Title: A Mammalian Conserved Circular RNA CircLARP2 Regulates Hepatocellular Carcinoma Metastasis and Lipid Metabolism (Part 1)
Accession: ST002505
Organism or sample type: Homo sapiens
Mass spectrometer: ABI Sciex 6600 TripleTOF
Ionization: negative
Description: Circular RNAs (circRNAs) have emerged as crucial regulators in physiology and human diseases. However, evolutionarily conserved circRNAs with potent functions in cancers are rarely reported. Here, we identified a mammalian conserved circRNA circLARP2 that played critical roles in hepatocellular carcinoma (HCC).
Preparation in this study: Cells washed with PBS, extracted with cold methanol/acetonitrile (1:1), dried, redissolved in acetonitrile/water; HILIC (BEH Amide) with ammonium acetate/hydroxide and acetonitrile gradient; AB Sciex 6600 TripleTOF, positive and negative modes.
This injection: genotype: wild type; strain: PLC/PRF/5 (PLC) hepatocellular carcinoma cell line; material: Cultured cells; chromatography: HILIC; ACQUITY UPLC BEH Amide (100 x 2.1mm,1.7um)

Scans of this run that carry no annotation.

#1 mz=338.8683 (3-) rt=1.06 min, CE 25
75.2967		117
81.5188		126
82.3809		142
84.9639		145
85.2258		135
102.9560		999
112.9848		261
164.0171		141
192.8551		147
217.4061		227
224.9880		167
251.7964		137
254.9230		266
265.1486		563
271.0718		163
293.1769		155
327.2338		133
464.1373		151
584.9477		129

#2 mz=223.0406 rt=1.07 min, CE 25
78.9140		16
86.9251		18
89.0237		19
115.0479		18
131.0010		16
154.8984		99
154.9506		21
155.0666		21
162.9487		22
164.9270		21
185.1662		17
195.0813		23
223.0399		999

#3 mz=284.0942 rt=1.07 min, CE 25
132.0798		74
216.0889		90
238.0154		161
284.0930		999

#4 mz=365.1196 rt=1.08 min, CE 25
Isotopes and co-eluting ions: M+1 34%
92.9272		571
93.0334		262
102.9560		706
106.0512		202
112.9848		447
169.0960		227
215.0438		336
215.0627		235
226.1450		215
271.0779		527
297.1555		720
365.1213		999

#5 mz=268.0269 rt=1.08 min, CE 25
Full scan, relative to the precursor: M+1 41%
221.8432		174
224.1848		235
268.0273		999

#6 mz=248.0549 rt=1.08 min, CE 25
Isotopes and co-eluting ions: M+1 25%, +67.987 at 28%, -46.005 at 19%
75.8821		36
112.9847		79
118.0508		55
146.9610		154
164.9286		35
180.0666		999
180.9126		51
202.0031		538
202.0479		189
203.9832		58

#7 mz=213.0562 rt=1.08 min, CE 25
92.9272		98
93.0337		105
118.9238		100
128.9583		112
132.0293		71
145.0975		95
213.0541		999

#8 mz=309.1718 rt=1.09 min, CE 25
89.0237		432
99.0079		352
104.9533		999
112.9845		176
157.0116		546
174.9554		144
178.9484		123
179.1076		170
188.9039		92
209.1548		304
216.9227		153
219.1759		306
281.1762		137
309.1751		903

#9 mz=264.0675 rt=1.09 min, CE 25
126.9051		40
180.0668		90
215.0510		79
264.0674		999

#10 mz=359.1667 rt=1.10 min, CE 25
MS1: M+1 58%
77.0884		100
86.0103		136
128.0055		107
154.8976		181
164.9272		440
209.2323		109
223.1814		269
239.1077		139
255.1716		118
267.1722		966
301.1589		390
323.1443		295
359.1671		999

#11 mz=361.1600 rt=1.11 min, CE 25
89.0236		112
112.9845		94
145.0758		31
156.8952		70
157.0113		420
164.9274		61
208.9547		47
220.1470		36
221.1551		578
236.1061		999
239.1496		32
251.0002		30
267.1725		79
293.1769		656
296.1144		32
301.1624		42
361.1625		253

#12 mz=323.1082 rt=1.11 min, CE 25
102.9561		634
106.9279		42
110.1337		28
112.9849		122
170.9435		48
172.0354		30
174.9558		79
186.9286		96
214.9216		69
254.9245		92
265.1489		999
305.2135		48
323.1081		111

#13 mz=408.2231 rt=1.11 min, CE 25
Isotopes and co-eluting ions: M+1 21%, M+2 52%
119.9456		47
129.1718		50
132.0603		50
215.2358		129
374.2266		55
408.2227		999

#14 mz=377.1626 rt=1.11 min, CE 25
75.0966		81
89.0237		200
104.9529		280
112.9853		220
157.0114		572
185.9530		98
221.1533		96
236.1060		246
265.1488		999
293.1774		159
309.1739		320
320.0591		264

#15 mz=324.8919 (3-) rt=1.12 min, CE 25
89.0242		96
102.9558		179
104.9532		556
110.9331		91
112.9845		183
131.0434		109
174.9556		194
187.2119		91
188.9488		232
189.0083		197
196.4604		90
265.1488		999
269.7597		101
278.6682		103
546.4026		89
569.8452		99
806.1763		118
820.0840		112

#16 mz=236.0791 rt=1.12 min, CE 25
79.9387		370
87.9243		40
103.9194		133
123.9458		19
132.0485		261
146.9380		48
168.0273		56
177.0920		15
188.1112		127
190.9284		32
192.1159		162
204.1062		24
218.0959		83
236.0790		999

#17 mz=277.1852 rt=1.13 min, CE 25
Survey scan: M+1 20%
140.9249		40
174.9555		60
185.9429		32
208.9542		181
270.1237		32
277.1852		999

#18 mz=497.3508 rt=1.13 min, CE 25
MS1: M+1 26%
80.8832		414
112.9845		596
157.0118		999
236.1054		590
293.1783		543
361.1645		988
362.7186		423

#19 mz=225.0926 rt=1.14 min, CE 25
89.0236		999
112.9850		205
126.9045		155
131.0119		110
141.9130		68
156.8946		219
156.9985		76
157.0114		481
198.0672		49
216.8434		68
225.0930		609

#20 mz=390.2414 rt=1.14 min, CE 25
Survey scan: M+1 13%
102.9560		70
112.9853		30
174.9558		44
186.0390		57
260.0472		40
333.3156		25
390.2415		999

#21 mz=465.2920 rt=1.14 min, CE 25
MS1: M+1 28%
89.0230		82
96.9588		94
174.9558		106
244.1122		72
249.0407		77
429.3556		72
465.2915		999

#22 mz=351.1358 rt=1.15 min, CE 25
89.0235		134
90.9010		97
92.9680		105
96.0405		99
102.9564		112
112.9850		205
146.9611		180
146.9826		694
157.0111		261
195.1403		178
214.0240		425
214.9481		148
221.1551		450
236.1060		757
263.0341		129
293.1776		259
301.9404		175
307.0241		527
333.0035		999
351.1342		795

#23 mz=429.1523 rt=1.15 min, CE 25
88.9005		210
93.0340		270
112.9853		268
157.0117		999
208.9540		416
216.1257		216
236.1073		350
271.0797		562
272.0851		559
293.1778		470
361.1644		526

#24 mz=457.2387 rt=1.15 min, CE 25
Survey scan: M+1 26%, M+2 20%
174.9562		999
215.8811		494
301.9440		269
304.9156		265

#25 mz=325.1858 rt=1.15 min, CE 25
97.9767		49
102.9559		62
104.9533		275
112.9851		48
145.8452		50
174.9560		92
188.9490		85
189.0084		74
217.9230		62
265.1487		208
325.1849		999

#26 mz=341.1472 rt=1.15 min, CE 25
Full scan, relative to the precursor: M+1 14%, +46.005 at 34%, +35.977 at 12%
87.8791		34
91.8695		25
92.9273		39
104.9528		43
145.1096		36
146.9833		32
196.9948		140
216.1971		49
239.0420		937
256.1845		30
257.0523		100
281.0893		999
299.0991		309
304.1409		31
341.1482		635

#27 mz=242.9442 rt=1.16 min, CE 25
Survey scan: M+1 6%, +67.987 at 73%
146.9608		257
174.9559		999

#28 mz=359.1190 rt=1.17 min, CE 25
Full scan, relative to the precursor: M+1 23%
92.0152		158
94.0777		151
139.0837		198
154.8988		327
164.9273		597
214.0784		494
222.8869		357
223.1821		418
267.1712		999
301.1601		375
305.8186		204
359.1203		479

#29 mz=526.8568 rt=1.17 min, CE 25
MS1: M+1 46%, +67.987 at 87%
102.9562		999
107.0368		284
238.9344		319
335.5422		337

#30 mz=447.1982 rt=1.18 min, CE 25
170.1095		52
174.9560		999
216.0844		70
242.9438		364
281.1017		50
302.2362		51
311.1722		64
447.1969		283

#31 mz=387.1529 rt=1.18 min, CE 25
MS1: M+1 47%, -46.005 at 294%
136.8939		206
136.9159		182
166.9240		371
174.9564		244
177.0913		179
182.8995		220
213.9228		167
214.9940		360
239.0422		232
246.2430		183
281.0894		309
299.0980		176
341.1481		999
353.6714		201

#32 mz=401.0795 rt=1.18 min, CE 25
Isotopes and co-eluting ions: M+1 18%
112.9849		999
174.9550		82
215.8352		85
248.9599		96
264.8738		70
313.0993		233
331.1099		541
357.0891		375
359.0688		79

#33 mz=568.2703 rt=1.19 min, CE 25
75.9112		126
86.0766		103
152.9955		999
164.9288		97
174.9552		161
257.9421		113
463.0665		106
481.2389		141
518.0012		114

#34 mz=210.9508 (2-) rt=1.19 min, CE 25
79.6518		109
86.7640		113
102.9569		144
112.9853		146
122.8882		103
126.9045		214
127.8732		103
134.6049		139
138.9291		216
148.1800		106
161.4322		111
164.9447		358
166.9597		111
182.9553		999
210.9508		855
216.0795		193
219.1067		123
228.9609		143
276.4741		112

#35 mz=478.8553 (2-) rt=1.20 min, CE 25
89.5822		369
124.5889		385
128.2494		345
174.9568		488
215.5221		812
241.7860		412
274.9040		999
301.9489		434
342.8922		454
364.8851		351
404.3485		359
621.2856		413

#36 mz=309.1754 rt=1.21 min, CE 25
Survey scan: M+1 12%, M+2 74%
89.0234		9
96.9593		21
104.9530		35
157.0116		9
174.9561		8
178.9488		12
309.1753		999

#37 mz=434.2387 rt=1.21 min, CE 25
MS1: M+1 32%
174.9568		52
216.9067		34
374.8538		25
434.2390		999

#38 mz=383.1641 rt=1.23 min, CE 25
170.1130		231
178.9491		320
182.8092		213
216.0015		351
281.1880		999
315.1762		466
360.2757		238

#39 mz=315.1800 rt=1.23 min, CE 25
75.0188		45
112.9865		43
158.0557		39
178.9493		159
216.2506		64
234.2284		38
237.1978		573
247.0800		50
269.1889		275
281.1880		999
281.2212		64
300.8832		52

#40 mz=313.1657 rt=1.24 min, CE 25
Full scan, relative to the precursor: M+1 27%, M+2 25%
88.9588		99
91.0212		123
92.9272		208
102.9562		145
170.1182		114
174.9568		222
176.9008		216
176.9499		107
217.9258		138
244.8944		127
256.8695		102
313.1682		999

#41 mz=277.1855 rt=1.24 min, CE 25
92.9268		35
134.0370		119
146.9608		67
164.9268		41
174.9558		112
174.9984		34
208.9542		195
277.1854		999

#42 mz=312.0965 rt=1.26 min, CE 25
105.9549		162
134.0471		449
174.9560		839
175.9589		999
176.0432		230
181.9179		229
196.8332		169

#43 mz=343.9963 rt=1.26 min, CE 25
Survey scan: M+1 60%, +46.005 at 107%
144.9238		361
300.0054		999
328.9257		440
343.9920		814

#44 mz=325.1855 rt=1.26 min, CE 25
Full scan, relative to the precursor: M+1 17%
102.9555		10
104.9531		28
144.9430		11
144.9576		10
174.9558		17
188.9491		13
189.0077		17
295.0570		8
302.7429		8
325.1854		999

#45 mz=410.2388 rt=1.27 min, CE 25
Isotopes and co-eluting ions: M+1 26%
170.1030		30
174.9562		37
325.6770		30
410.2379		999

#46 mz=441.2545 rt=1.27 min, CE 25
76.8964		40
174.9558		630
301.9504		73
304.9150		557
311.1717		111
441.2545		999

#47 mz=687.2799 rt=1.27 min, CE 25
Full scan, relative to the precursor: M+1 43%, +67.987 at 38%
112.9856		355
149.1911		374
152.9952		359
261.0348		337
394.0605		348
619.2896		999

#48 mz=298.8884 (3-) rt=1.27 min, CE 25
94.9245		999
102.3234		355
113.7407		299
127.8175		301
138.0177		319
150.1945		310
150.5942		303
215.2550		498
230.9569		561
271.0109		383
574.1368		321
699.0089		347

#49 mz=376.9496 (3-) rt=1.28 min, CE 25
100.0822		288
104.9533		731
112.9853		319
117.1755		243
129.9626		238
157.0117		719
172.8694		295
174.9553		335
196.2064		251
213.6247		999
231.3691		256
240.9301		391
240.9645		290
301.9490		529
308.9097		328
309.1761		436

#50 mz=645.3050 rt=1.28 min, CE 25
92.0855		283
152.0569		254
152.9956		486
174.9570		358
304.9155		999
420.8724		368
481.8815		315
645.3055		927

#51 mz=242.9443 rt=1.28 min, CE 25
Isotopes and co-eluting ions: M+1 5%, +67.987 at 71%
146.9608		262
174.9559		999

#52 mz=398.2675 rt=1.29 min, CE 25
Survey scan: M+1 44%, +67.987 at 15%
96.0082		438
114.0190		664
131.0458		264
249.2182		145
262.9379		147
283.2403		999

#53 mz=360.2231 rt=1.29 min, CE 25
150.8806		48
157.0120		192
305.3268		49
360.2223		999

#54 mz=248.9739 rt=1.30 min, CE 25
112.9849		606
180.9094		76
180.9235		28
180.9733		17
214.9898		17
248.9741		999

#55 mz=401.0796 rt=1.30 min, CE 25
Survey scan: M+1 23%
112.9851		999
130.0616		89
174.9564		138
248.9066		194
313.1010		403
331.1095		903
357.0903		714

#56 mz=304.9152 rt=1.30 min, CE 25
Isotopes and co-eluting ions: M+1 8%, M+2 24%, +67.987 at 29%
146.9607		169
174.9560		999
304.9140		32

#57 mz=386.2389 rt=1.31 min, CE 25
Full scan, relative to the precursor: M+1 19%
112.9846		40
168.0522		26
174.9552		36
177.9315		29
199.0189		31
340.1445		35
386.2386		999

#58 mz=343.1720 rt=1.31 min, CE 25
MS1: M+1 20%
138.9280		78
146.9379		101
147.8397		48
174.9566		74
190.9283		61
192.9720		52
206.9153		171
211.1132		152
214.2361		174
223.1138		112
320.8349		54
343.1719		999

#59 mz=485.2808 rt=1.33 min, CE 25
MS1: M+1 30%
195.2305		93
216.1138		139
243.1185		91
280.9211		111
302.9366		94
371.8669		79
459.0527		97
485.2821		999

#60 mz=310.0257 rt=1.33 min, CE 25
174.9565		286
217.9256		289
264.0200		999
